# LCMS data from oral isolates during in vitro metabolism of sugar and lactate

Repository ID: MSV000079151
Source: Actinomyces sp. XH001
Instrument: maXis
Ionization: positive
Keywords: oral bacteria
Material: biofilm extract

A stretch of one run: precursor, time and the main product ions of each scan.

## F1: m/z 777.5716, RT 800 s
# major
134.998 166.079 226.949 230.261 230.980 304.255 327.086 420.342 432.312 437.283 461.339 462.341 463.344 464.102 465.112 465.340 466.089 466.340 467.334 468.290 471.242 667.479 689.503 773.571 774.585 775.430 775.525 775.724

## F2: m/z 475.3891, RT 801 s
# major
116.051 172.113 472.246 473.097 473.246 475.383
# minor
62.954 105.071 117.052 128.143 128.161 129.852 135.130 150.124 164.138 173.116 200.952 270.014 270.973 279.238 286.034 288.031 397.155 432.991 435.317 472.319 472.433 473.378

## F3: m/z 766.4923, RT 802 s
# major
551.350 577.356 766.481
# minor
146.978 151.123 207.996 226.952 282.273 287.230 292.230 312.318 328.311 350.300 355.155 427.282 454.326 455.205 457.297 459.316 460.312 462.883 552.343 562.294 566.885 578.370 706.489 764.672 764.970

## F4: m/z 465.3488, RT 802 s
# major
110.016 116.046 128.139 135.007 135.076 150.125 151.128 157.087 172.120 176.055 181.098 192.913 200.956 202.100 203.179 203.969 214.253 225.018 270.305 331.191 344.210 349.202 427.300 462.336 463.106 463.315 463.350 463.404

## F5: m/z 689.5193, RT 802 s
# major
689.509
# minor
110.058 123.036 137.126 150.124 150.148 156.133 172.110 174.109 184.073 216.927 234.030 244.147 259.924 334.309 352.897 379.286 380.273 415.265 420.882 430.916 465.241 473.095 482.117 549.471 642.139 642.452 687.537

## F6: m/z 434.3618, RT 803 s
# major
105.069 122.097 157.104 159.116 160.967 161.090 167.990 169.982 175.064 177.048 178.049 195.056 199.112 226.157 228.949 239.249 240.251 310.311 349.246 353.278 374.128 376.306 394.318 395.283 419.320 422.344 431.435 434.358

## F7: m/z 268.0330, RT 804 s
# major
116.054 116.073 117.057 135.002 172.112 174.125 204.085 206.085 268.029
# minor
125.131 163.033 173.112 174.103 181.899 200.206 205.079 227.079 239.123 266.283

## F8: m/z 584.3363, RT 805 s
# major
142.066 150.127 156.136 158.963 172.114 186.127 210.086 268.076 270.068 306.171 328.037 341.258 342.254 363.239 364.246 373.229 379.913 395.213 396.214 455.178 456.177 457.182 538.511 543.451 582.220 582.387 582.509 582.602

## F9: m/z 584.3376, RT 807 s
# major
116.052 135.002 142.067 150.091 150.125 156.135 172.114 174.109 268.075 269.078 283.263 299.210 300.285 341.256 342.266 363.237 365.239 369.940 380.945 395.206 396.215 455.175 456.179 457.177 519.425 582.394 582.496 582.587

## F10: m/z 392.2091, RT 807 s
# major
167.991 169.987
# minor
96.086 105.065 108.052 109.104 116.052 135.014 136.017 138.130 157.000 168.995 170.840 172.111 197.137 215.064 231.216 253.882 256.120 257.925 265.962 322.270 338.240 347.163 352.303 367.182 390.183 390.304

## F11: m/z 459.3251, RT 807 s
# major
257.919 415.296 421.293 457.305 457.339 459.319
# minor
167.995 182.009 200.950 208.074 224.198 245.187 254.203 281.889 290.212 320.262 346.870 375.778 390.966 395.255 397.161 416.300 417.305 419.336 419.408 456.321 456.451 457.455

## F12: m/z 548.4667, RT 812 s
# major
130.158 150.128 167.990 172.114 323.252 342.019 342.255 479.340 508.365 509.375 545.335 546.423 546.495 548.463
# minor
136.112 210.191 216.075 230.125 265.968 286.982 343.019 405.334 481.357 482.378 507.377 510.548 537.941 546.868

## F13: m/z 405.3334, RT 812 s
# major
135.007 405.331
# minor
116.051 140.054 149.024 168.995 185.137 189.163 200.950 202.168 204.088 239.168 255.216 260.235 264.263 265.277 270.975 333.248 346.310 346.341 349.184 350.255 358.871 360.282 361.170 364.909 402.306 403.311

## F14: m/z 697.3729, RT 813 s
# major
116.053 150.125 172.116 286.034 560.493 697.369
# minor
118.047 135.106 149.118 150.021 158.960 173.118 174.111 204.099 206.089 288.039 311.290 329.174 337.198 560.410 561.508 584.252 624.488 639.895 657.402 694.387 694.626 695.448

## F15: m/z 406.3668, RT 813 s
# major
406.365
# minor
132.986 135.002 140.080 149.130 163.147 167.992 184.074 187.149 189.174 237.158 270.981 281.221 283.217 285.230 287.281 308.148 320.868 331.279 336.172 337.092 382.910 389.312 401.397 403.916 404.240 404.329 404.388

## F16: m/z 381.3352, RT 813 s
# major
367.355 379.300 381.333
# minor
95.085 97.100 163.150 177.163 180.894 187.111 187.149 199.148 203.185 243.945 244.931 256.255 260.151 283.140 311.108 311.150 314.995 316.834 366.372 379.192 379.371

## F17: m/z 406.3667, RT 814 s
# major
135.006 157.143 200.952 270.983 278.192 340.973 404.228 404.330 406.362
# minor
93.072 107.090 134.021 135.115 137.135 149.023 167.996 191.087 195.122 213.017 289.172 298.991 315.331 341.028 345.323 351.359 363.303 364.920 386.329

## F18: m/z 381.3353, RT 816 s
# major
379.196 381.333
# minor
111.009 115.022 119.050 125.973 135.003 142.123 150.123 158.964 167.992 169.988 187.108 191.142 201.136 219.753 226.953 232.176 255.193 260.251 282.066 283.136 312.151 352.366 363.302 367.361 378.208 379.317

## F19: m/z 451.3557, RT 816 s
# major
169.139 282.275 381.319 412.120 448.384 449.343 449.482 451.354
# minor
172.117 174.006 179.043 189.174 191.034 200.144 205.118 210.151 234.029 258.843 284.236 306.223 311.297 348.221 364.301 369.011 407.307 409.338 412.181 448.352

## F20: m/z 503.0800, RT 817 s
# major
116.054 172.116 460.330 461.340 463.353 464.357
# minor
118.054 133.096 150.128 173.118 247.044 271.202 282.278 386.329 439.346 442.300 459.323 460.434 462.343 463.107 463.184 463.292 465.369 481.309 481.371 500.426 501.342 503.083

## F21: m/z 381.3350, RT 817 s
# major
167.994 168.982 378.191 379.191 379.231 381.330
# minor
155.089 162.977 172.111 187.116 220.027 226.950 227.145 241.161 249.179 302.186 304.168 314.045 314.988 315.012 315.115 334.848 355.992 363.308 367.334 377.121 379.134 379.302

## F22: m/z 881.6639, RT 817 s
# major
441.297 461.337 462.342 463.353 464.356
# minor
172.113 174.114 217.098 265.951 311.307 340.359 343.214 405.774 442.300 459.323 460.268 460.324 465.361 466.547 471.106 473.100 475.098 676.882 781.225 865.631 878.718 879.674 881.659

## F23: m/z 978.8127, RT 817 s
# major
172.114 441.297 505.073 560.500 561.504 562.510
# minor
116.054 158.967 169.103 173.117 218.922 238.058 442.302 443.312 471.098 473.104 474.097 475.097 503.085 504.072 506.091 507.072 568.037 571.019 586.196 777.568 778.521 778.554

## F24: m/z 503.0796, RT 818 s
# major
116.056 172.118 441.296 459.322 460.325 461.337 462.342 463.353 464.357 465.381 500.417 501.394 501.424
# minor
146.912 164.151 165.123 174.109 184.890 250.258 271.245 281.084 300.000 329.094 418.997 442.298 465.349 477.439 501.335

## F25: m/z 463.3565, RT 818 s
# major
461.338 463.354
# minor
172.116 175.153 180.014 214.043 225.032 226.950 227.055 242.247 242.286 245.177 260.951 275.176 282.109 288.026 294.182 296.289 297.297 419.319 425.273 425.360 441.848 458.659 460.318 460.398 461.291 461.394

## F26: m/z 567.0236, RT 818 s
# major
116.053 150.128 172.114 471.102 472.105 473.102 503.077 504.078 505.074 506.074
# minor
117.057 118.048 129.068 158.962 173.118 226.949 236.063 362.925 430.911 441.297 474.101 475.095 507.070 540.417 550.527 564.366 564.541 565.444

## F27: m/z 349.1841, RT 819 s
# major
349.182
# minor
97.098 129.992 150.135 160.018 177.049 184.074 196.124 205.047 210.899 264.270 304.904 309.211 309.326 324.016 325.203 347.156 347.193 347.254 347.301

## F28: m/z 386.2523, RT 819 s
# major
158.992 304.173 305.174 306.165 340.354 386.251
# minor
174.098 175.142 198.093 228.232 232.904 252.874 304.692 304.762 306.707 307.272 317.901 338.379 341.361 384.175 384.275 384.385

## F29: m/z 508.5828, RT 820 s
# major
441.296 442.300 506.470 508.579
# minor
129.974 150.125 156.140 177.157 204.088 206.096 256.265 283.273 310.311 336.102 425.401 440.168 443.298 460.310 465.316 466.496 467.340 468.428 471.332 483.332 492.551 505.344 505.460 506.396

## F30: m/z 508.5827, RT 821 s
# major
441.296 442.299 506.468 508.581
# minor
135.124 138.031 150.131 172.116 174.114 189.026 195.122 222.102 271.327 302.179 312.256 443.305 459.307 463.394 464.358 465.374 467.507 469.240 469.342 471.096 505.393 505.455 506.341 506.380
